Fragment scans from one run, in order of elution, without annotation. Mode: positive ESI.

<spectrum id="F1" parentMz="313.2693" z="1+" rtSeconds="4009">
<mz>81.1133 95.0327 97.0871 109.1044 111.1137 123.1272 125.0649 127.0711 137.1481 139.0911 151.1788 159.0435 165.1832 221.1728 239.1541 257.2126 295.0805</mz>
<rel_int>13 18 8 25 4 16 7 2 12 3 10 3 6 10 89 100 2</rel_int>
</spectrum>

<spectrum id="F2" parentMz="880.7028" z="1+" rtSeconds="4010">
<mz>183.9975 185.0144 592.5494 739.7761 821.7886 862.2145 862.9642</mz>
<rel_int>100 6 3 8 9 3 3</rel_int>
</spectrum>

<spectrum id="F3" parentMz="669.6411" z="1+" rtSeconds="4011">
<mz>227.2670 237.2369 284.2888 311.3506 312.3240 315.2918 343.1276 355.3728 369.3348 387.4197 391.3599 458.2112 499.4524 515.5594 549.5835 581.5921 609.6190 611.4324 613.4550 623.6622 633.5463 635.3306 649.9258 651.6765 652.6161 653.4117</mz>
<rel_int>2 3 11 5 13 4 2 3 6 9 2 2 2 2 4 2 4 5 3 4 5 3 3 100 12 4</rel_int>
</spectrum>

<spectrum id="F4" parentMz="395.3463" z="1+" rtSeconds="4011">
<mz>93.0686 95.0843 97.0635 97.0999 99.0795 107.0841 109.0997 111.0791 111.1153 113.0946 121.0995 123.1152 125.0946 125.1307 135.1148 137.1305 139.1099 149.1302 151.1463 153.1254 163.1455 167.1406 177.1621 191.1761 247.2389 303.3001 321.3106 395.3463</mz>
<rel_int>2 14 2 12 1 3 10 2 6 1 8 5 2 1 8 2 2 5 1 2 3 1 1 1 1 4 9 100</rel_int>
</spectrum>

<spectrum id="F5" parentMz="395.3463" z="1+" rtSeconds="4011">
<mz>97.0905 109.1332 121.1228 123.1235 125.0904 135.0688 145.1686 149.1344 151.1845 163.1732 177.2130 181.2305 191.1512 195.1919 197.2128 205.1635 219.2157 247.2577 261.2832 279.3091 303.3206 304.2546 321.2997 322.2309 359.4434 377.4071</mz>
<rel_int>3 5 4 4 4 3 2 3 2 4 2 4 2 2 3 2 3 3 2 3 27 6 100 8 3 11</rel_int>
</spectrum>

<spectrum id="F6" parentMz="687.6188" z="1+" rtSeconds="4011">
<mz>93.0687 95.0843 97.0636 97.0999 107.0841 109.0998 111.0792 111.1153 121.0995 123.1152 125.1308 135.1149 137.1304 139.1096 149.1303 151.1458 163.1459 165.1615 247.2381 265.2489 292.2957 293.2989 315.2627 320.3268 321.3307 331.3311 349.3416 687.6156</mz>
<rel_int>20 100 4 59 17 65 4 26 46 29 4 39 11 4 20 6 7 5 7 7 8 4 4 14 7 4 8 18</rel_int>
</spectrum>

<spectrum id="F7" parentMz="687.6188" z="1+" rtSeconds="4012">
<mz>247.1470 265.2116 275.3019 292.3389 293.1999 303.2301 315.3721 320.3483 321.2484 331.3048 347.4014 349.3435 357.3729 375.3530 377.4214 387.3412 389.4052 391.3194 403.4449 405.3680 423.3769 431.3973 433.4483 595.7335 613.6802 631.6846 668.7824 669.7041</mz>
<rel_int>7 37 4 5 6 3 4 8 18 16 5 100 4 10 7 4 3 7 5 42 11 17 3 7 41 15 16 29</rel_int>
</spectrum>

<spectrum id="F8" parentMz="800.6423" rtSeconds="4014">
<mz>165.9848 184.1039 295.1200 380.3288 408.3588 409.4269 508.5185 532.3401 568.4973 617.6386 741.8041 781.8591 783.2473 792.4417 794.0737</mz>
<rel_int>3 100 13 4 5 6 7 7 2 3 22 10 8 3 4</rel_int>
</spectrum>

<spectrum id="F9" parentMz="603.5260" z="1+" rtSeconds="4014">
<mz>93.0687 95.0844 96.0875 97.0636 97.1000 99.0792 107.0841 109.0998 111.0790 111.1154 113.0946 121.0995 123.1152 125.1309 135.1149 137.1306 139.1099 149.1304 151.1459 153.1252 163.1458 165.1614 167.1403 177.1613 191.1765 247.2385 265.2489 603.5252</mz>
<rel_int>17 80 3 4 42 3 18 52 4 22 4 51 23 3 53 9 3 25 8 7 12 10 3 5 4 21 48 100</rel_int>
</spectrum>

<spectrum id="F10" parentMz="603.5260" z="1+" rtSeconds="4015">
<mz>123.1412 135.1271 137.0965 149.1306 151.1675 163.1201 165.1584 177.1761 179.1796 191.2350 205.2194 215.1399 247.2941 263.3315 265.2660 266.2803 267.2528 303.3233 319.3392 321.3223 322.3888 323.3635 339.3364 511.6688 529.6235 530.5332 547.6273 585.5259</mz>
<rel_int>2 9 3 8 3 6 4 4 2 2 3 2 22 3 100 8 4 3 2 30 6 3 5 4 21 3 5 3</rel_int>
</spectrum>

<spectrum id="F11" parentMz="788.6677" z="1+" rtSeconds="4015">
<mz>184.0268 261.2108 393.4413 394.2859 465.4533 489.4662 491.5579 493.5387 517.4480 573.6720 594.7183 599.5787 600.3739 601.7648 603.6212 627.6114 647.7590 753.8586 771.6704 772.5134 780.3015</mz>
<rel_int>100 6 2 2 3 12 33 14 10 2 6 37 2 3 8 10 11 9 91 3 3</rel_int>
</spectrum>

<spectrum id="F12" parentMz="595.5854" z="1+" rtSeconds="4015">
<mz>95.0843 96.0873 97.1000 98.1032 99.1156 100.1187 109.0994 110.1027 111.1152 112.0357 113.1307 123.1152 124.1189 137.1305 184.0681 239.2328 240.2354 297.2744 298.2765 316.8996 320.6978 353.3251 390.4402 400.9908 408.2886 503.3489 553.9478 595.5844</mz>
<rel_int>43 10 32 14 20 8 31 14 16 5 17 28 8 13 7 12 16 19 19 6 5 5 5 9 6 5 5 100</rel_int>
</spectrum>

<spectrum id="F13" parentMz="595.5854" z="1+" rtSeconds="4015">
<mz>121.0196 147.1665 253.2081 267.1383 279.3083 281.7007 282.3459 292.2650 297.2776 301.8531 303.2122 310.3149 338.3287 339.3880 340.3031 342.9700 378.3485 450.7303 523.1716 545.3909 552.4094 554.5240 558.2034 568.5151 571.2312 573.1959 577.7263 578.6573</mz>
<rel_int>12 28 13 13 16 22 55 18 28 28 13 11 33 34 33 13 21 25 24 20 31 16 29 22 15 16 100 38</rel_int>
</spectrum>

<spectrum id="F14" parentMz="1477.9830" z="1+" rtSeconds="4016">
<mz>95.0842 97.0999 109.0997 121.0993 123.1151 135.1148 149.1304 176.9895 194.9998 247.2369 256.9546 263.2333 265.2487 274.9649 601.5099 603.5250 875.4704 877.4827</mz>
<rel_int>5 2 4 4 2 3 3 3 2 2 11 2 7 100 42 43 2 3</rel_int>
</spectrum>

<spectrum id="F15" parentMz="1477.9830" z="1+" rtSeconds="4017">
<mz>601.6067 602.6114 603.5899 857.5597 859.5153 873.6500 875.5164 876.5039 877.5393 878.5453</mz>
<rel_int>36 5 32 5 3 2 100 18 92 3</rel_int>
</spectrum>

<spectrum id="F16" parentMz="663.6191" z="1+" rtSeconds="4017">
<mz>311.3065 313.3261 339.2825 395.3957 421.4511 551.3489 607.4147 608.4475 645.6786</mz>
<rel_int>4 2 14 6 2 15 100 10 80</rel_int>
</spectrum>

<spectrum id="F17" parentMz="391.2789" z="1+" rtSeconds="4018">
<mz>109.0877 111.1390 138.9907 149.0910 177.0733 241.2673 252.1317 257.1832 261.1538 265.0639 271.2754 294.2838 329.2527 332.2971 350.2652 355.1602 374.2511</mz>
<rel_int>10 9 12 16 9 22 12 12 9 19 6 100 23 15 18 20 7</rel_int>
</spectrum>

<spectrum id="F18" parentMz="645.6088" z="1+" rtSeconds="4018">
<mz>93.0685 95.0843 97.0999 107.0842 109.0998 111.1153 121.0995 123.1152 125.1307 135.1148 137.1305 149.1304 151.1460 163.1458 165.1613 177.1610 191.1765 219.2068 237.2171 247.2391 265.2490 323.2905 363.3564 389.3724 645.6034</mz>
<rel_int>5 43 100 5 33 60 17 19 14 12 10 7 5 4 4 3 3 2 2 4 5 4 3 3 22</rel_int>
</spectrum>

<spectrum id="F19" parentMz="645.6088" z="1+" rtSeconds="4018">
<mz>135.1639 149.1728 163.1172 177.1556 191.2122 219.1560 233.2026 235.2224 247.2357 275.2050 281.2012 289.3277 293.2252 303.2207 307.3389 323.3409 331.3558 335.2185 345.3092 363.3185 371.4567 373.3929 377.3360 389.4380 391.4066 403.3908 571.6547 627.6086</mz>
<rel_int>5 7 5 8 5 9 8 4 6 6 8 5 6 5 17 10 5 6 44 100 12 12 5 66 36 7 6 33</rel_int>
</spectrum>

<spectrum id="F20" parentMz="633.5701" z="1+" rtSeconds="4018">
<mz>93.0683 95.0843 97.0998 100.1213 107.0842 109.0995 111.1153 121.0993 123.1152 135.1151 154.9740 165.0588 190.8588 213.8852 252.2647 253.2688 258.1950 264.2648 265.2680 266.2849 280.7625 282.2743 283.2790 307.3752 377.8756 614.5239 633.5693</mz>
<rel_int>3 19 10 2 3 13 5 5 4 4 2 3 2 2 9 2 2 67 39 4 2 10 6 2 3 2 100</rel_int>
</spectrum>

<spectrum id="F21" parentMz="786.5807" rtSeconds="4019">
<mz>166.0295 184.0016 369.9340 392.3800 429.3927 455.4756 488.5623 489.2220 504.5053 507.1497 522.4058 529.4714 548.3821 564.5237 617.2839 661.8872 686.3053 713.1508 763.1461 768.8005</mz>
<rel_int>2 100 5 9 4 3 5 8 3 4 10 3 5 3 3 5 3 3 4 21</rel_int>
</spectrum>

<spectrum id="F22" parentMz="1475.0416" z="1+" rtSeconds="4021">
<mz>575.6307 599.7553 601.5952 625.5810 745.5228 853.4438 854.5397 855.6195 859.6168 871.7249 872.6312 873.7661 874.7183 875.6362 876.6923 879.5278 881.6111 882.5920 897.4509 899.6274 901.7642 1113.8822 1218.6183 1415.0990 1423.3495 1432.7207 1439.5742 1444.7742</mz>
<rel_int>11 7 28 11 7 12 22 26 12 28 29 48 23 54 11 14 29 20 10 100 16 10 14 19 13 10 12 16</rel_int>
</spectrum>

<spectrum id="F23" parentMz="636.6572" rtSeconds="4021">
<mz>97.0998 268.2959 286.3063 368.3833 618.6449 636.6553</mz>
<rel_int>2 100 25 30 78 12</rel_int>
</spectrum>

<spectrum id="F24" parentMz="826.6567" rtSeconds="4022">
<mz>184.0436 445.3180 474.3879 488.3321 524.4604 530.3037 539.2786 540.5756 560.8961 591.7486 598.6330 639.3412 643.9855 665.6305 691.6079 728.6617 752.8774 754.8351 767.1337 767.9274 771.4800 802.0258 808.8955</mz>
<rel_int>100 6 6 6 3 3 4 5 3 5 4 5 5 10 5 3 9 3 25 47 14 4 32</rel_int>
</spectrum>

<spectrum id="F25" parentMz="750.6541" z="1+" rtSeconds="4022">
<mz>93.0687 95.0844 97.0999 107.0841 109.0998 111.1154 121.0996 123.1152 124.9982 127.1101 135.1149 137.1306 141.1254 149.1304 163.1458 184.0706 185.0742 186.0748 237.2170 251.2334 265.2485 451.3719 465.3874 479.4019 575.4961 589.5107</mz>
<rel_int>4 19 8 4 13 4 13 7 6 9 12 3 4 5 3 100 20 8 2 3 4 12 9 6 3 5</rel_int>
</spectrum>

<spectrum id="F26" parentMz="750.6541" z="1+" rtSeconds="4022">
<mz>183.9921 184.9964 186.0850 361.3660 364.2629 387.3210 390.3106 437.3902 451.3816 453.3915 463.3883 465.4009 477.4347 479.4230 491.4182 493.4525 505.5235 507.5643 533.5375 547.6072 561.5289 575.5182 589.5426 715.7764 732.6661 733.6597</mz>
<rel_int>38 8 2 2 6 2 8 6 100 10 3 68 2 53 3 9 3 5 3 2 20 37 80 3 5 39</rel_int>
</spectrum>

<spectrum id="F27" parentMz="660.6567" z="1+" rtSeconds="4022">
<mz>252.2651 264.2648 280.2961 282.2751 292.2957 310.3060 396.4148 642.6450</mz>
<rel_int>12 100 9 20 80 15 2 3</rel_int>
</spectrum>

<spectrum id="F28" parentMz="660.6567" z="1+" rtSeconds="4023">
<mz>264.2306 282.2422 292.2929 310.3816 630.6888 642.6682 660.6566</mz>
<rel_int>41 4 32 3 16 100 35</rel_int>
</spectrum>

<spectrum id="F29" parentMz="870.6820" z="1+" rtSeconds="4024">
<mz>184.0089 492.5280 543.3138 548.4427 586.3143 587.4852 588.4294 589.4501 606.5432 613.5396 641.7710 687.8363 746.8137 773.1105 811.7322 827.7776 835.6959 842.5505 851.9882 853.1346</mz>
<rel_int>100 8 3 3 5 7 3 3 6 7 2 2 7 2 4 3 2 3 6 5</rel_int>
</spectrum>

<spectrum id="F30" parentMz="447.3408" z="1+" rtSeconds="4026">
<mz>149.1409 249.2224 289.2430 307.2389 328.3550 389.7412 403.3422 412.2557 429.4160 431.1552</mz>
<rel_int>13 3 100 25 2 3 4 4 28 10</rel_int>
</spectrum>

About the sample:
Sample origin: Homo sapiens
Instrument: LTQ Orbitrap Velos
Preparation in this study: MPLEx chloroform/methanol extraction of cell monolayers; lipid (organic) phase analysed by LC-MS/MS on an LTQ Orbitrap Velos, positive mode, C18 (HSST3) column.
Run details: method: lipidomics LC-MS/MS, positive mode, C18 column, LTQ Orbitrap Velos; time: 24 h; treatment: pandemic H1N1 influenza virus (Cal04); material: cultured lung cells, lipid extract; extract: MPLEx chloroform/methanol, organic phase (lipids); strain: Calu-3
Dataset: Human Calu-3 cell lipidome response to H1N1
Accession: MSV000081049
